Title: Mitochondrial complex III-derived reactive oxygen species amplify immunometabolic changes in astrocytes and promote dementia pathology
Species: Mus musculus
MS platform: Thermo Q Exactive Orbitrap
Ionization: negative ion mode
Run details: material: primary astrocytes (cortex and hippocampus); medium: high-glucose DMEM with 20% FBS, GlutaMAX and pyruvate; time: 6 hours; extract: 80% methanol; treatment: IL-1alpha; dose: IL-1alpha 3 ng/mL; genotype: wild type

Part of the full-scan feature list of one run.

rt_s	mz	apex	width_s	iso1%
891	88.012	2.7e4	49	-
891	118.041	2.6e4	15	-
893	254.999	4.4e4	18	-
893	139.040	2.5e4	164	-
894	191.088	5.8e4	19	-
894	360.970	3.2e4	72	-
894	200.961	3.1e4	52	-
894	185.056	3.0e4	63	-
894	183.041	2.9e4	42	-
895	292.923	1.2e5	77	-
895	268.997	8.4e4	19	-
895	190.948	5.4e4	15	-
895	532.827	3.8e4	44	-
895	173.045	2.7e4	26	-
897	225.999	5.7e4	19	-
897	140.072	2.7e4	185	-
898	412.869	1.4e5	61	-
898	434.864	5.2e4	45	-
898	239.982	3.8e4	63	-
898	196.950	2.9e4	59	-
898	149.061	2.9e4	181	-
898	396.853	2.7e4	32	-
899	298.919	9.3e4	50	-
899	217.003	7.4e4	37	-
899	356.861	4.6e4	76	-
899	181.947	3.6e4	173	-
899	374.914	3.2e4	49	-
899	116.043	2.6e4	186	-
899	404.053	2.4e4	38	-
900	368.999	5.5e4	27	-
900	458.947	2.9e4	27	-
903	232.902	4.0e4	76	-
903	454.838	2.8e4	34	-
904	314.905	2.6e5	85	-
904	276.937	1.9e5	61	-
904	336.887	1.3e5	76	-
904	175.025	7.8e4	17	-
904	205.035	7.4e4	14	-
904	396.895	7.1e4	45	-
904	304.060	4.3e4	14	-
904	358.940	4.2e4	54	-
904	280.909	3.6e4	61	-
904	279.072	2.6e4	14	-
904	178.978	2.6e4	152	-
906	178.960	1.3e5	59	-
906	434.851	9.3e4	78	-
906	456.833	4.2e4	34	-
906	121.041	4.0e4	49	-
906	238.910	3.6e4	50	-
906	156.925	2.6e4	27	-
907	412.882	8.0e4	45	-
907	410.880	6.3e4	88	-
907	334.879	6.1e4	54	-
907	338.048	4.4e4	30	-
907	124.007	2.6e4	55	-
908	298.931	9.3e4	52	-
908	320.984	4.2e4	52	-
908	163.051	2.8e4	188	-
909	238.981	2.8e5	64	-
909	244.997	7.4e4	17	-
909	276.895	5.4e4	81	-
909	172.098	3.4e4	250	-
909	414.851	2.4e4	22	-
911	422.087	3.5e5	14	15
911	432.970	7.6e4	17	-
911	304.188	5.5e4	22	-
911	215.981	4.6e4	17	-
911	418.877	4.2e4	47	-
911	258.926	4.1e4	58	-
912	342.966	6.2e4	47	-
912	178.884	2.8e4	21	-
913	320.971	3.8e4	50	-
913	277.937	3.2e4	52	-
913	128.018	3.1e4	239	-
913	304.078	3.1e4	14	-
913	256.950	2.7e4	43	-
915	370.020	1.0e5	17	-
915	380.922	3.7e4	49	-
915	220.971	2.9e4	54	-
915	230.151	2.7e4	19	-
916	176.944	3.8e4	43	-
916	402.974	2.4e4	40	-
917	175.946	5.4e4	45	-
917	485.198	2.6e4	17	-
917	294.905	2.5e4	32	-
917	272.894	2.5e4	34	-
919	278.934	3.3e4	58	-
920	236.902	6.5e4	40	-
920	543.966	2.6e4	17	-
921	274.872	1.2e5	29	-
921	365.031	3.5e4	48	-
921	391.425	2.5e4	12	-
921	284.030	2.5e4	49	-
922	464.097	1.0e5	16	24
922	442.017	9.6e4	19	-
922	282.957	4.1e4	44	-
922	316.890	3.4e4	64	-
922	432.862	2.6e4	72	-
922	380.433	2.6e4	13	-
922	285.026	2.5e4	41	-
